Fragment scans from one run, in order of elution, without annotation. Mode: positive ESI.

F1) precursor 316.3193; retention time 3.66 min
-----
Mz 316.3205 Int 100
Mz 300.0090 Int 11
Mz 253.1981 Int 9
Mz 184.0777 Int 9
Mz 106.0853 Int 8
Mz 123.1157 Int 7
Mz 191.9837 Int 7
Mz 213.1120 Int 7
Mz 175.0866 Int 7
Mz 183.1501 Int 7
Mz 252.0510 Int 7
Mz 306.9492 Int 7
Mz 253.0125 Int 6
Mz 231.0285 Int 6
-----

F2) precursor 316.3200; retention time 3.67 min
-----
Mz 316.3216 Int 100
Mz 119.0861 Int 14
Mz 88.0738 Int 12
Mz 283.0443 Int 10
Mz 227.0360 Int 10
Mz 126.0893 Int 10
Mz 273.0119 Int 9
Mz 169.1527 Int 8
Mz 86.0966 Int 8
Mz 149.0567 Int 8
Mz 160.1188 Int 7
Mz 206.9638 Int 7
Mz 249.0992 Int 7
Mz 278.8203 Int 7
-----

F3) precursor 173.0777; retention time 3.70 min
-----
Mz 173.0768 Int 100
Mz 149.9393 Int 18
Mz 155.9744 Int 18
Mz 149.0877 Int 10
Mz 149.9864 Int 9
Mz 154.9602 Int 8
Mz 131.9706 Int 8
Mz 126.9710 Int 7
Mz 131.9318 Int 7
Mz 143.9745 Int 7
Mz 118.9158 Int 6
Mz 150.9660 Int 6
Mz 148.9400 Int 6
Mz 169.0263 Int 6
-----

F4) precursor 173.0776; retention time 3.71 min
-----
Mz 173.0770 Int 100
Mz 131.9314 Int 24
Mz 149.9390 Int 18
Mz 160.1275 Int 9
Mz 132.8907 Int 8
Mz 132.9610 Int 8
Mz 154.9608 Int 8
Mz 86.0945 Int 6
Mz 153.9583 Int 6
Mz 131.9589 Int 6
Mz 168.0211 Int 6
Mz 131.0287 Int 6
Mz 151.9321 Int 6
Mz 126.0198 Int 5
-----

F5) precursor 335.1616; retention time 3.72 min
-----
Mz 335.1617 Int 100
Mz 173.0788 Int 9
Mz 304.6841 Int 8
Mz 246.9914 Int 8
Mz 333.1183 Int 7
Mz 317.1970 Int 6
Mz 217.1005 Int 6
Mz 277.1120 Int 6
Mz 292.9207 Int 6
Mz 281.2426 Int 5
Mz 288.1461 Int 5
Mz 311.0612 Int 5
Mz 292.8955 Int 5
Mz 276.8752 Int 4
-----

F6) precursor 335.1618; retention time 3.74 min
-----
Mz 335.1592 Int 100
Mz 131.0485 Int 11
Mz 149.0515 Int 10
Mz 333.1080 Int 10
Mz 240.0815 Int 10
Mz 170.0586 Int 8
Mz 80.9482 Int 8
Mz 301.0628 Int 8
Mz 151.1102 Int 7
Mz 189.0537 Int 7
Mz 149.9941 Int 6
Mz 295.1306 Int 6
Mz 310.0245 Int 6
Mz 273.9338 Int 6
-----

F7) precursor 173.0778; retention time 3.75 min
-----
Mz 173.0773 Int 100
Mz 149.9424 Int 12
Mz 130.9430 Int 8
Mz 131.9248 Int 8
Mz 161.0803 Int 7
Mz 107.0518 Int 7
Mz 98.9480 Int 7
Mz 165.9688 Int 6
Mz 125.9647 Int 6
Mz 169.9915 Int 5
Mz 131.0875 Int 5
Mz 90.9028 Int 4
Mz 108.9564 Int 3
Mz 157.1046 Int 3
-----

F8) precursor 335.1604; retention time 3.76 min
-----
Mz 335.1648 Int 100
Mz 299.1942 Int 14
Mz 329.9678 Int 14
Mz 135.0458 Int 13
Mz 89.0589 Int 12
Mz 208.9580 Int 11
Mz 279.2163 Int 11
Mz 141.9595 Int 10
Mz 247.9946 Int 10
Mz 299.2374 Int 10
Mz 183.0140 Int 9
Mz 149.1310 Int 9
Mz 310.8602 Int 9
Mz 279.8380 Int 8
-----

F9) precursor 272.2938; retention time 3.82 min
-----
Mz 272.2951 Int 100
Mz 81.0666 Int 17
Mz 109.0980 Int 14
Mz 117.0690 Int 12
Mz 249.0241 Int 12
Mz 120.9846 Int 9
Mz 165.0400 Int 9
Mz 187.9533 Int 9
Mz 118.9176 Int 9
Mz 198.9703 Int 9
Mz 240.1481 Int 9
Mz 161.0085 Int 8
Mz 255.2283 Int 8
Mz 270.0551 Int 7
-----

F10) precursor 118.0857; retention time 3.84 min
-----
Mz 118.0846 Int 100
Mz 115.0520 Int 6
-----

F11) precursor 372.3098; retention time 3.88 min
-----
Mz 372.3116 Int 100
Mz 85.0285 Int 16
Mz 313.2316 Int 6
Mz 211.1978 Int 3
Mz 86.0285 Int 2
Mz 328.1179 Int 2
Mz 130.9470 Int 2
Mz 314.2431 Int 2
Mz 229.2110 Int 1
Mz 325.1403 Int 1
Mz 336.2414 Int 1
Mz 159.0706 Int 1
Mz 303.0211 Int 1
Mz 295.1765 Int 1
-----

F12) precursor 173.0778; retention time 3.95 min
-----
Mz 173.0780 Int 100
Mz 149.9385 Int 20
Mz 140.0222 Int 12
Mz 100.9905 Int 11
Mz 141.9511 Int 11
Mz 153.9541 Int 11
Mz 154.9648 Int 9
Mz 131.9323 Int 8
Mz 163.0659 Int 8
Mz 137.9625 Int 7
Mz 155.9639 Int 7
Mz 163.0535 Int 7
Mz 132.9570 Int 5
-----

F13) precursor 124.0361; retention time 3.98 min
-----
Mz 124.0361 Int 100
Mz 82.0742 Int 82
Mz 113.9606 Int 77
-----

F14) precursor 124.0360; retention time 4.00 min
-----
Mz 100.9517 Int 100
Mz 96.0397 Int 89
Mz 113.9628 Int 44
-----

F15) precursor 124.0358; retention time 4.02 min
-----
Mz 124.0383 Int 100
Mz 116.9756 Int 71
Mz 80.0450 Int 67
-----

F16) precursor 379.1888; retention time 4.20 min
-----
Mz 379.1852 Int 100
Mz 117.0717 Int 11
Mz 212.9424 Int 11
Mz 319.1563 Int 10
Mz 350.9635 Int 10
Mz 337.2121 Int 10
Mz 120.0782 Int 9
Mz 327.0133 Int 9
Mz 136.0639 Int 8
Mz 265.0071 Int 8
Mz 126.0535 Int 8
Mz 184.0714 Int 8
Mz 249.9405 Int 8
Mz 175.1462 Int 7
-----

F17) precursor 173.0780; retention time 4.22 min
-----
Mz 173.0786 Int 100
Mz 167.9702 Int 20
Mz 85.0650 Int 17
Mz 152.9602 Int 17
Mz 149.9417 Int 15
Mz 102.9470 Int 12
Mz 157.9861 Int 12
Mz 143.9979 Int 8
Mz 125.9652 Int 7
-----

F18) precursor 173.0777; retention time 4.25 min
-----
Mz 173.0799 Int 100
Mz 131.9312 Int 25
Mz 149.9400 Int 18
Mz 126.9422 Int 12
Mz 167.9695 Int 11
Mz 128.1105 Int 11
Mz 156.9687 Int 11
Mz 130.9692 Int 10
Mz 112.0381 Int 10
Mz 132.9295 Int 10
Mz 132.9569 Int 9
Mz 95.0832 Int 9
Mz 125.9494 Int 9
Mz 132.0015 Int 7
-----

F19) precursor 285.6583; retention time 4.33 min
-----
Mz 180.9552 Int 100
Mz 152.0540 Int 72
Mz 249.1875 Int 72
Mz 136.1181 Int 70
Mz 228.9758 Int 67
Mz 277.1533 Int 67
Mz 217.9867 Int 63
Mz 269.1835 Int 59
Mz 154.9383 Int 54
Mz 184.0689 Int 54
Mz 113.1324 Int 52
Mz 118.9207 Int 52
Mz 136.9294 Int 52
Mz 186.0796 Int 52
-----

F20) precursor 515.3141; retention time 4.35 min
-----
Mz 459.2469 Int 100
Mz 515.3104 Int 83
Mz 104.1057 Int 58
Mz 313.2704 Int 20
Mz 146.9823 Int 15
Mz 460.2513 Int 10
Mz 184.0743 Int 10
Mz 478.3278 Int 7
Mz 437.2017 Int 6
Mz 334.9612 Int 6
Mz 86.0991 Int 5
Mz 322.9579 Int 5
Mz 457.9784 Int 5
Mz 198.9666 Int 4
-----

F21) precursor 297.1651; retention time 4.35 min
-----
Mz 184.0700 Int 100
Mz 239.2385 Int 78
Mz 286.1438 Int 62
Mz 277.1516 Int 56
Mz 229.9971 Int 52
Mz 237.9839 Int 44
Mz 254.1494 Int 42
Mz 113.1337 Int 41
Mz 256.0054 Int 41
Mz 131.0048 Int 40
Mz 258.0042 Int 40
Mz 272.9875 Int 40
Mz 274.8615 Int 38
Mz 276.1401 Int 38
-----

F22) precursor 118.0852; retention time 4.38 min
-----
Mz 118.0855 Int 100
Mz 100.1046 Int 7
-----

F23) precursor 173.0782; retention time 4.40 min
-----
Mz 173.0784 Int 100
Mz 130.9856 Int 16
Mz 155.9743 Int 16
Mz 85.0638 Int 15
Mz 114.0941 Int 14
Mz 116.9656 Int 9
Mz 149.9369 Int 9
Mz 168.9560 Int 9
Mz 86.1008 Int 8
Mz 120.9669 Int 6
-----

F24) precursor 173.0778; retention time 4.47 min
-----
Mz 173.0777 Int 100
Mz 126.9663 Int 10
Mz 90.9462 Int 10
Mz 133.9244 Int 9
Mz 150.0050 Int 9
Mz 159.0750 Int 8
Mz 146.9938 Int 8
Mz 95.0840 Int 7
Mz 158.9874 Int 7
Mz 130.0901 Int 7
Mz 155.9747 Int 7
Mz 164.0548 Int 6
Mz 167.9453 Int 5
Mz 131.9275 Int 4
-----

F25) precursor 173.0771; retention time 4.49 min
-----
Mz 173.0784 Int 100
Mz 155.9751 Int 13
Mz 151.9405 Int 12
Mz 82.0189 Int 10
Mz 143.9522 Int 10
Mz 168.9717 Int 8
Mz 131.9281 Int 8
Mz 161.9339 Int 8
Mz 130.9661 Int 7
Mz 153.9562 Int 7
Mz 91.9472 Int 5
-----

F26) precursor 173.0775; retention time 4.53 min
-----
Mz 173.0760 Int 100
Mz 133.9257 Int 12
Mz 167.9806 Int 10
Mz 139.0740 Int 8
Mz 132.9548 Int 7
Mz 148.9789 Int 7
Mz 144.0314 Int 6
Mz 153.9574 Int 6
Mz 169.9478 Int 6
Mz 90.9473 Int 5
-----

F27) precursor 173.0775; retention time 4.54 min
-----
Mz 173.0793 Int 100
Mz 149.9367 Int 22
Mz 149.9580 Int 9
Mz 165.0116 Int 9
Mz 84.9593 Int 8
Mz 150.9408 Int 8
Mz 151.9416 Int 7
Mz 165.9728 Int 6
-----

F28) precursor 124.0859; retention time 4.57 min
-----
Mz 124.0863 Int 100
Mz 109.0366 Int 20
-----

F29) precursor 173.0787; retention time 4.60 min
-----
Mz 173.0776 Int 100
Mz 149.9399 Int 27
Mz 92.9493 Int 13
Mz 83.0201 Int 13
Mz 149.9619 Int 12
Mz 113.9354 Int 11
Mz 167.8954 Int 11
Mz 131.9232 Int 10
Mz 155.9744 Int 10
Mz 143.9750 Int 8
Mz 142.9515 Int 5
-----

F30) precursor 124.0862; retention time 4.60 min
-----
Mz 124.0837 Int 100
Mz 81.9398 Int 29
-----

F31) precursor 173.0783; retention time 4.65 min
-----
Mz 173.0777 Int 100
Mz 149.9455 Int 18
Mz 131.9272 Int 11
Mz 155.9759 Int 11
Mz 87.0421 Int 8
Mz 140.0224 Int 7
Mz 167.9490 Int 6
Mz 143.9985 Int 6
Mz 150.9699 Int 6
Mz 153.9398 Int 4
Mz 130.0552 Int 3
-----

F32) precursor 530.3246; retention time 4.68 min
-----
Mz 530.3172 Int 100
Mz 389.3080 Int 87
Mz 512.3098 Int 30
Mz 390.3067 Int 24
Mz 513.3143 Int 23
Mz 358.3039 Int 17
Mz 142.0275 Int 14
Mz 346.2953 Int 13
Mz 433.5024 Int 13
Mz 260.1748 Int 13
Mz 133.0869 Int 12
Mz 465.9107 Int 12
Mz 171.1160 Int 12
Mz 515.3146 Int 10
-----

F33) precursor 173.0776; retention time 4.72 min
-----
Mz 173.0791 Int 100
Mz 131.9291 Int 14
Mz 87.0481 Int 11
Mz 124.9486 Int 10
Mz 149.9477 Int 8
Mz 121.0874 Int 8
Mz 140.9543 Int 7
Mz 113.9384 Int 6
Mz 132.0044 Int 6
-----

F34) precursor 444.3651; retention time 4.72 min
-----
Mz 444.3701 Int 100
Mz 427.2879 Int 15
Mz 225.0850 Int 11
Mz 85.0281 Int 10
Mz 330.8983 Int 10
Mz 330.0293 Int 9
Mz 398.1452 Int 8
Mz 205.1604 Int 7
Mz 385.3009 Int 7
Mz 398.9905 Int 7
Mz 101.0698 Int 6
Mz 188.9371 Int 6
Mz 321.1034 Int 6
Mz 323.9145 Int 6
-----

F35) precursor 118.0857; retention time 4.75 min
-----
Mz 118.0867 Int 100
Mz 98.9744 Int 8
-----

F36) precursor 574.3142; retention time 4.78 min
-----
Mz 572.3673 Int 100
Mz 389.3016 Int 90
Mz 574.3158 Int 67
Mz 106.0508 Int 43
Mz 390.3088 Int 42
Mz 184.0729 Int 27
Mz 88.0393 Int 25
Mz 556.3042 Int 19
Mz 469.2680 Int 18
Mz 155.0100 Int 17
Mz 109.1016 Int 15
Mz 173.0179 Int 15
Mz 104.1076 Int 13
Mz 213.1587 Int 13
-----

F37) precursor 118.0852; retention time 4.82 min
-----
Mz 118.0845 Int 100
Mz 92.9450 Int 5
-----

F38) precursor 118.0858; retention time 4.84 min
-----
Mz 118.0866 Int 100
Mz 94.9416 Int 8
-----

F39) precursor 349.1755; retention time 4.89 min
-----
Mz 349.1780 Int 100
Mz 303.7564 Int 21
Mz 182.9440 Int 10
Mz 220.9490 Int 10
Mz 309.9037 Int 10
Mz 172.0093 Int 10
Mz 136.0601 Int 9
Mz 252.9775 Int 9
Mz 279.0971 Int 9
Mz 302.9047 Int 9
Mz 329.2754 Int 9
Mz 137.0217 Int 8
Mz 224.0234 Int 8
Mz 129.0102 Int 7
-----

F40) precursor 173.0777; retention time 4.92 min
-----
Mz 173.0776 Int 100
Mz 131.9457 Int 16
Mz 149.9413 Int 15
Mz 131.9285 Int 14
Mz 130.0960 Int 13
Mz 89.9075 Int 10
Mz 155.9723 Int 10
Mz 151.9137 Int 9
Mz 146.9956 Int 5
-----

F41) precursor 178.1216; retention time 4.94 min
-----
Mz 178.1239 Int 100
Mz 119.0477 Int 11
Mz 155.9746 Int 11
Mz 167.0177 Int 9
Mz 153.9787 Int 9
Mz 91.0539 Int 6
Mz 172.0290 Int 6
Mz 135.9272 Int 5
-----

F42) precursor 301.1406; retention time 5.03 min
-----
Mz 301.1432 Int 100
Mz 298.0811 Int 10
Mz 107.9256 Int 10
Mz 298.9760 Int 8
Mz 101.0567 Int 8
Mz 154.9402 Int 8
Mz 260.8800 Int 7
Mz 129.0688 Int 7
Mz 276.9187 Int 7
Mz 283.9314 Int 7
Mz 194.9272 Int 7
Mz 257.2630 Int 7
Mz 186.9681 Int 6
Mz 235.9257 Int 6
-----

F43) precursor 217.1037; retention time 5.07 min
-----
Mz 217.1054 Int 100
Mz 110.0828 Int 13
Mz 135.9286 Int 10
Mz 149.9618 Int 9
Mz 133.9324 Int 9
Mz 211.0106 Int 8
Mz 80.9449 Int 7
-----

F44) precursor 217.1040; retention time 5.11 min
-----
Mz 217.1021 Int 100
Mz 198.1144 Int 13
Mz 169.9896 Int 8
Mz 192.9292 Int 6
Mz 199.1370 Int 6
Mz 174.9560 Int 6
Mz 178.9177 Int 4
-----

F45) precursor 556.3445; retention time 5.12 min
-----
Mz 556.3412 Int 100
Mz 415.3171 Int 32
Mz 373.9220 Int 20
Mz 553.2500 Int 17
Mz 369.1796 Int 16
Mz 91.0554 Int 15
Mz 384.3211 Int 15
Mz 297.2671 Int 15
Mz 416.3223 Int 14
Mz 173.0253 Int 14
Mz 254.9728 Int 14
Mz 539.4213 Int 13
Mz 538.3345 Int 12
Mz 159.0584 Int 12
-----

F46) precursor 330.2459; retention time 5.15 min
-----
Mz 330.2465 Int 100
Mz 284.2413 Int 35
Mz 226.2504 Int 30
Mz 98.9873 Int 12
Mz 312.7434 Int 12
Mz 147.1163 Int 11
Mz 226.0706 Int 11
Mz 216.0560 Int 10
Mz 97.0627 Int 9
Mz 322.9284 Int 9
Mz 287.8338 Int 9
Mz 313.2147 Int 9
Mz 124.9576 Int 9
Mz 308.0542 Int 8
-----

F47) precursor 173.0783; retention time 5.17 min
-----
Mz 173.0771 Int 100
Mz 137.1320 Int 15
Mz 89.9073 Int 11
Mz 167.9480 Int 11
Mz 130.9317 Int 10
Mz 133.9725 Int 10
Mz 117.0714 Int 9
Mz 141.0579 Int 7
-----

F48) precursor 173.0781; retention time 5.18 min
-----
Mz 173.0798 Int 100
Mz 155.9737 Int 22
Mz 130.9322 Int 8
Mz 143.9639 Int 8
Mz 125.9872 Int 7
Mz 154.1322 Int 7
Mz 108.9083 Int 7
Mz 153.9597 Int 6
Mz 126.9232 Int 5
-----

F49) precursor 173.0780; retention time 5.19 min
-----
Mz 173.0786 Int 100
Mz 149.9404 Int 25
Mz 148.9762 Int 21
Mz 155.9653 Int 15
Mz 131.9290 Int 12
Mz 167.9799 Int 12
Mz 132.0046 Int 10
Mz 167.9642 Int 10
Mz 149.9632 Int 10
Mz 125.9588 Int 8
Mz 158.0862 Int 8
Mz 154.9659 Int 7
Mz 150.9423 Int 5
-----

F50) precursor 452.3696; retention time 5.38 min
-----
Mz 452.3720 Int 100
Mz 144.1010 Int 16
Mz 85.0274 Int 12
Mz 377.1380 Int 12
Mz 146.9940 Int 11
Mz 331.8355 Int 11
Mz 217.0398 Int 11
Mz 351.9789 Int 10
Mz 130.9966 Int 9
Mz 148.0414 Int 9
Mz 287.1833 Int 9
Mz 343.1711 Int 9
Mz 255.9524 Int 8
Mz 299.8134 Int 8
-----

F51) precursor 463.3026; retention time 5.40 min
-----
Mz 463.3043 Int 100
Mz 284.7303 Int 11
Mz 184.0725 Int 10
Mz 337.9021 Int 9
Mz 403.0371 Int 9
Mz 189.9160 Int 9
Mz 172.1268 Int 8
Mz 422.8807 Int 8
Mz 312.0894 Int 8
Mz 370.9618 Int 8
Mz 339.1373 Int 7
Mz 202.9737 Int 7
Mz 221.1154 Int 6
Mz 337.1555 Int 6
-----

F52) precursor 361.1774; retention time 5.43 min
-----
Mz 361.1751 Int 100
Mz 320.1520 Int 25
Mz 335.0071 Int 25
Mz 329.1467 Int 23
Mz 85.1018 Int 22
Mz 136.9315 Int 12
Mz 237.0303 Int 12
Mz 341.2899 Int 12
Mz 359.3645 Int 12
Mz 158.0107 Int 11
Mz 273.1574 Int 11
Mz 118.9184 Int 10
Mz 342.2587 Int 10
Mz 154.9458 Int 10
-----

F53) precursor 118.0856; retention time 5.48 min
-----
Mz 118.0853 Int 100
Mz 112.9493 Int 4
Mz 95.9474 Int 4
-----

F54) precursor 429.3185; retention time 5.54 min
-----
Mz 429.3192 Int 100
Mz 139.0735 Int 13
Mz 381.0927 Int 11
Mz 427.3585 Int 9
Mz 84.9600 Int 7
Mz 375.2295 Int 7
Mz 331.1580 Int 7
Mz 344.8481 Int 7
Mz 413.2933 Int 7
Mz 270.9650 Int 6
Mz 185.1449 Int 6
Mz 391.1096 Int 6
Mz 85.0283 Int 5
Mz 233.0293 Int 5
-----

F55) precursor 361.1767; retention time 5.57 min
-----
Mz 361.1764 Int 100
Mz 342.2424 Int 11
Mz 359.2194 Int 9
Mz 115.0362 Int 8
Mz 341.2415 Int 7
Mz 239.2398 Int 7
Mz 144.0650 Int 7
Mz 117.9587 Int 6
Mz 98.0573 Int 6
Mz 135.0040 Int 5
Mz 260.9840 Int 5
Mz 273.1357 Int 5
Mz 260.9139 Int 5
Mz 297.8911 Int 5
-----

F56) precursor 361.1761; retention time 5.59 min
-----
Mz 131.0240 Int 100
Mz 302.2320 Int 84
Mz 237.9527 Int 75
Mz 198.9403 Int 70
Mz 353.9585 Int 70
Mz 312.2486 Int 68
Mz 163.0720 Int 64
Mz 162.0934 Int 61
Mz 318.0747 Int 61
Mz 357.7822 Int 61
Mz 222.0515 Int 59
Mz 105.0315 Int 57
Mz 272.1201 Int 57
Mz 342.1992 Int 57
-----

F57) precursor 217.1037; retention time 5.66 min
-----
Mz 217.1050 Int 100
Mz 133.9273 Int 21
Mz 146.9996 Int 11
Mz 174.9519 Int 11
Mz 200.9886 Int 11
Mz 198.9754 Int 10
Mz 176.9489 Int 9
Mz 197.8280 Int 9
Mz 204.0416 Int 9
Mz 159.0845 Int 9
Mz 151.9361 Int 7
Mz 198.9113 Int 7
Mz 202.9384 Int 7
Mz 176.0182 Int 7
-----

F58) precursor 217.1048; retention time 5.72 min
-----
Mz 217.1037 Int 100
Mz 174.9600 Int 13
Mz 158.0181 Int 11
Mz 174.9091 Int 10
Mz 110.9590 Int 9
Mz 158.9299 Int 8
Mz 194.9826 Int 6
Mz 146.0655 Int 6
Mz 194.0012 Int 5
-----

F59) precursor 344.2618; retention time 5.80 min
-----
Mz 344.2599 Int 100
Mz 240.2700 Int 16
Mz 298.2535 Int 10
Mz 320.8335 Int 8
Mz 159.1193 Int 8
Mz 98.1058 Int 7
Mz 240.2318 Int 7
Mz 174.8987 Int 7
Mz 255.1964 Int 7
Mz 221.1302 Int 7
Mz 342.2990 Int 7
Mz 89.0578 Int 6
Mz 240.8468 Int 6
Mz 115.0759 Int 6
-----

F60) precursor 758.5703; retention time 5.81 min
-----
Mz 184.0710 Int 100
Mz 758.5717 Int 57
Mz 755.5604 Int 12
Mz 577.5148 Int 8
Mz 696.4651 Int 8
Mz 754.4032 Int 7
Mz 124.9951 Int 6
Mz 607.8261 Int 6
Mz 752.3986 Int 6
Mz 528.8910 Int 5
Mz 264.2686 Int 5
Mz 392.3084 Int 5
Mz 627.1012 Int 5
Mz 408.9060 Int 5
-----

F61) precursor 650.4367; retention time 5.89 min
-----
Mz 184.0726 Int 100
Mz 650.4415 Int 62
Mz 412.2095 Int 7
Mz 364.8313 Int 5
Mz 443.1181 Int 4
Mz 136.0732 Int 4
Mz 617.8648 Int 3
Mz 185.0792 Int 3
Mz 125.0044 Int 3
Mz 309.8704 Int 3
-----

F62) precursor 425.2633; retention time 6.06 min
-----
Mz 425.2621 Int 100
Mz 85.0278 Int 14
Mz 299.1868 Int 14
Mz 166.0668 Int 10
Mz 119.0133 Int 9
Mz 389.0989 Int 9
Mz 312.7859 Int 9
Mz 340.1677 Int 9
Mz 267.0990 Int 9
Mz 422.7567 Int 9
Mz 187.0038 Int 8
Mz 254.8845 Int 8
Mz 331.2029 Int 8
Mz 363.0844 Int 8
-----

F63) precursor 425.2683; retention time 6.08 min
-----
Mz 425.2664 Int 100
Mz 330.9926 Int 7
Mz 82.0767 Int 7
Mz 172.9499 Int 6
Mz 184.9501 Int 6
Mz 311.9734 Int 6
Mz 315.1418 Int 6
Mz 396.6935 Int 6
Mz 207.0934 Int 5
Mz 318.9177 Int 5
Mz 423.2299 Int 5
Mz 88.0460 Int 5
Mz 155.0087 Int 5
Mz 302.8783 Int 5
-----

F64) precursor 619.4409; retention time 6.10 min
-----
Mz 619.4395 Int 100
Mz 135.0474 Int 5
Mz 132.1031 Int 5
Mz 596.0123 Int 4
Mz 287.0855 Int 4
Mz 571.9996 Int 4
Mz 615.5546 Int 4
Mz 498.4148 Int 4
Mz 527.1552 Int 4
Mz 313.2667 Int 3
Mz 581.6592 Int 3
Mz 616.1787 Int 3
Mz 89.0622 Int 3
Mz 257.1033 Int 3
-----

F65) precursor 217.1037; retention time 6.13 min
-----
Mz 217.1023 Int 100
Mz 133.9293 Int 17
Mz 165.1247 Int 15
Mz 150.9707 Int 14
Mz 151.8906 Int 13
Mz 176.0276 Int 8
Mz 142.1177 Int 7
Mz 135.9240 Int 7
Mz 192.9061 Int 6
-----

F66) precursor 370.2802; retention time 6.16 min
-----
Mz 370.2785 Int 100
Mz 266.2888 Int 19
Mz 194.0202 Int 14
Mz 211.0986 Int 14
Mz 83.0851 Int 13
Mz 109.1002 Int 13
Mz 121.9926 Int 13
Mz 86.9791 Int 12
Mz 160.0496 Int 12
Mz 123.1142 Int 12
Mz 227.1743 Int 12
Mz 254.2419 Int 12
Mz 115.0557 Int 10
Mz 347.9077 Int 10
-----

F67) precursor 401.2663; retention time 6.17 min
-----
Mz 401.2647 Int 100
Mz 399.2987 Int 22
Mz 399.2365 Int 16
Mz 399.1519 Int 10
Mz 305.9695 Int 7
Mz 344.8430 Int 7
Mz 387.2643 Int 6
Mz 389.2554 Int 6
Mz 117.9624 Int 6
Mz 260.0408 Int 6
Mz 332.2262 Int 6
Mz 331.2079 Int 5
Mz 241.0535 Int 5
Mz 226.8262 Int 4
-----

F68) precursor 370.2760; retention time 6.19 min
-----
Mz 370.2773 Int 100
Mz 93.0682 Int 20
Mz 324.2751 Int 16
Mz 353.2502 Int 14
Mz 266.2772 Int 13
Mz 184.1874 Int 10
Mz 116.0452 Int 10
Mz 293.9920 Int 10
Mz 83.0824 Int 8
Mz 173.9765 Int 8
Mz 192.9685 Int 8
Mz 337.2625 Int 8
Mz 145.0611 Int 7
Mz 286.9948 Int 7
-----

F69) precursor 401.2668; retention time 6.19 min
-----
Mz 399.3060 Int 100
Mz 401.2661 Int 39
Mz 167.0285 Int 8
Mz 335.8385 Int 8
Mz 272.8784 Int 7
Mz 225.0193 Int 7
Mz 147.0749 Int 6
Mz 160.0158 Int 6
Mz 399.3681 Int 6
Mz 317.8151 Int 5
Mz 314.8396 Int 5
Mz 362.0542 Int 5
Mz 130.9339 Int 5
Mz 307.2092 Int 5
-----

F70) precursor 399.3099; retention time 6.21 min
-----
Mz 399.3110 Int 100
Mz 322.9059 Int 6
Mz 337.2088 Int 5
Mz 347.8494 Int 5
Mz 184.0491 Int 4
Mz 238.9785 Int 4
Mz 263.0925 Int 4
Mz 173.0121 Int 4
Mz 301.0783 Int 4
Mz 317.0194 Int 4
Mz 396.8888 Int 4
Mz 304.8167 Int 3
Mz 239.0341 Int 3
Mz 117.0685 Int 3
-----

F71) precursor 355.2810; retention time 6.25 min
-----
Mz 355.2814 Int 100
Mz 113.0228 Int 13
Mz 174.9025 Int 12
Mz 240.9394 Int 11
Mz 132.0734 Int 11
Mz 103.0492 Int 10
Mz 78.0049 Int 9
Mz 293.0786 Int 7
Mz 353.2356 Int 7
Mz 77.0038 Int 7
Mz 180.9009 Int 7
Mz 212.8755 Int 7
Mz 292.8361 Int 6
Mz 264.8511 Int 6
-----

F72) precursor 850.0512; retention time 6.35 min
-----
Mz 808.0050 Int 100
Mz 850.0508 Int 27
Mz 279.9792 Int 19
Mz 267.0960 Int 18
Mz 780.6049 Int 18
Mz 554.4031 Int 18
Mz 675.9872 Int 16
Mz 154.1277 Int 15
Mz 809.0265 Int 15
Mz 742.3957 Int 14
Mz 305.0311 Int 13
Mz 301.8137 Int 13
Mz 319.9355 Int 13
Mz 758.8912 Int 12
-----

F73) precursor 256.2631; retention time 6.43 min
-----
Mz 256.2659 Int 100
Mz 133.0956 Int 13
Mz 116.9938 Int 10
Mz 254.1590 Int 8
Mz 102.0956 Int 8
Mz 195.1662 Int 7
Mz 116.1056 Int 7
Mz 161.0926 Int 7
Mz 123.0780 Int 6
Mz 151.0055 Int 5
Mz 251.9350 Int 5
Mz 254.2546 Int 5
-----

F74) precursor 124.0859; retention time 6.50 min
-----
Mz 124.0863 Int 100
Mz 96.0418 Int 8
Mz 81.0527 Int 7
Mz 86.9499 Int 7
Mz 79.0525 Int 7
Mz 80.0488 Int 6
Mz 115.9628 Int 5
Mz 107.0598 Int 5
-----

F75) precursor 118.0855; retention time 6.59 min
-----
Mz 118.0856 Int 100
Mz 116.9685 Int 17
Mz 117.9591 Int 16
Mz 118.1272 Int 8
Mz 117.9171 Int 5
-----

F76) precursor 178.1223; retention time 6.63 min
-----
Mz 178.1203 Int 100
Mz 119.0473 Int 51
Mz 86.9735 Int 12
Mz 125.9626 Int 12
Mz 158.9571 Int 12
Mz 135.9222 Int 11
Mz 91.0553 Int 9
Mz 160.1785 Int 7
-----

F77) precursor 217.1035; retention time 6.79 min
-----
Mz 217.1042 Int 100
Mz 136.1040 Int 16
Mz 133.9274 Int 12
Mz 128.9802 Int 12
Mz 207.0975 Int 12
Mz 189.1073 Int 10
Mz 151.0448 Int 9
Mz 92.8984 Int 7
Mz 150.9569 Int 6
Mz 156.0578 Int 6
Mz 175.9735 Int 5
-----

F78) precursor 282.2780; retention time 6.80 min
-----
Mz 282.2798 Int 100
Mz 265.2520 Int 17
Mz 247.2452 Int 12
Mz 156.1471 Int 7
Mz 83.0863 Int 6
Mz 97.1019 Int 6
Mz 86.0623 Int 5
Mz 109.0979 Int 4
Mz 139.1198 Int 4
Mz 226.2043 Int 4
Mz 81.0675 Int 4
Mz 192.8679 Int 4
Mz 114.0894 Int 3
Mz 189.1115 Int 3
-----

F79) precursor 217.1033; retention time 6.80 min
-----
Mz 217.1017 Int 100
Mz 194.9878 Int 17
Mz 87.0470 Int 16
Mz 174.9596 Int 12
Mz 133.9343 Int 11
Mz 215.1787 Int 11
Mz 151.9397 Int 9
Mz 154.0183 Int 8
Mz 155.0022 Int 7
Mz 195.9893 Int 7
-----

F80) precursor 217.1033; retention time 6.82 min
-----
Mz 217.1025 Int 100
Mz 135.1181 Int 10
Mz 120.0952 Int 8
Mz 139.0349 Int 8
Mz 211.9171 Int 7
Mz 134.0329 Int 6
Mz 174.9592 Int 6
Mz 192.9648 Int 6
Mz 193.9897 Int 5
-----

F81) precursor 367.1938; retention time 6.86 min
-----
Mz 367.1964 Int 100
Mz 365.1287 Int 8
Mz 329.2448 Int 8
Mz 79.0531 Int 7
Mz 179.0336 Int 7
Mz 157.1030 Int 6
Mz 311.2381 Int 6
Mz 117.0563 Int 5
Mz 187.1468 Int 5
Mz 217.1233 Int 5
Mz 303.1313 Int 5
Mz 228.0621 Int 5
Mz 348.1812 Int 5
Mz 159.8798 Int 4
-----

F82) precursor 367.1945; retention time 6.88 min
-----
Mz 367.1956 Int 100
Mz 171.1341 Int 11
Mz 149.1359 Int 9
Mz 207.0267 Int 9
Mz 282.1275 Int 8
Mz 195.0944 Int 7
Mz 213.8844 Int 7
Mz 209.0770 Int 7
Mz 191.0366 Int 6
Mz 315.8331 Int 6
Mz 209.0473 Int 5
Mz 123.0129 Int 5
-----

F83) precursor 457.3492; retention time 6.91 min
-----
Mz 457.3479 Int 100
Mz 355.1883 Int 6
Mz 423.8951 Int 5
Mz 394.7145 Int 5
Mz 256.9043 Int 5
Mz 337.1319 Int 5
Mz 213.9486 Int 5
Mz 159.8091 Int 4
Mz 199.0618 Int 4
Mz 213.9795 Int 4
Mz 372.7860 Int 4
Mz 278.9995 Int 4
Mz 328.1975 Int 4
Mz 410.8856 Int 4
-----

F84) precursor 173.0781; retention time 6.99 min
-----
Mz 173.0780 Int 100
Mz 156.9746 Int 18
Mz 148.0635 Int 13
Mz 144.0600 Int 12
Mz 149.9592 Int 11
Mz 155.9729 Int 11
Mz 134.9764 Int 9
Mz 131.9505 Int 9
Mz 91.0521 Int 9
Mz 123.0340 Int 7
Mz 131.9685 Int 5
-----

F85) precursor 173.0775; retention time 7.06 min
-----
Mz 173.0803 Int 100
Mz 130.9916 Int 8
Mz 167.9876 Int 6
Mz 125.9645 Int 6
Mz 140.9477 Int 5
Mz 130.0591 Int 4
-----

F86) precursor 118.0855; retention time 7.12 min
-----
Mz 118.0852 Int 100
Mz 76.9305 Int 9
Mz 94.9409 Int 6
-----

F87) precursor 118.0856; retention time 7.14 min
-----
Mz 118.0844 Int 100
Mz 106.0143 Int 9
-----

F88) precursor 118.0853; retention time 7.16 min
-----
Mz 118.0855 Int 100
Mz 76.9315 Int 7
Mz 104.9422 Int 5
-----

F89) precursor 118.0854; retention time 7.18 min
-----
Mz 118.0838 Int 100
Mz 104.9326 Int 14
Mz 76.9373 Int 10
Mz 112.9544 Int 4
-----

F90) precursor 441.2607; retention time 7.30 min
-----
Mz 441.2661 Int 100
Mz 315.1778 Int 13
Mz 209.1563 Int 12
Mz 231.0181 Int 11
Mz 283.1001 Int 11
Mz 161.0277 Int 10
Mz 388.7258 Int 10
Mz 439.1680 Int 10
Mz 298.8330 Int 9
Mz 335.8085 Int 7
Mz 301.8358 Int 7
Mz 376.9917 Int 7
Mz 436.0579 Int 6
Mz 439.2252 Int 4
-----

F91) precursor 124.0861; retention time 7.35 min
-----
Mz 124.0848 Int 100
Mz 107.0547 Int 7
-----

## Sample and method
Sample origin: Mus musculus
Instrument: Bruker impact HD (Q-TOF)
Study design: Maternal and fetal metabolites of pregnant mice at embryonic day 16.5 were profiled by LC-MS.
Time: embryonic day 16.5
Data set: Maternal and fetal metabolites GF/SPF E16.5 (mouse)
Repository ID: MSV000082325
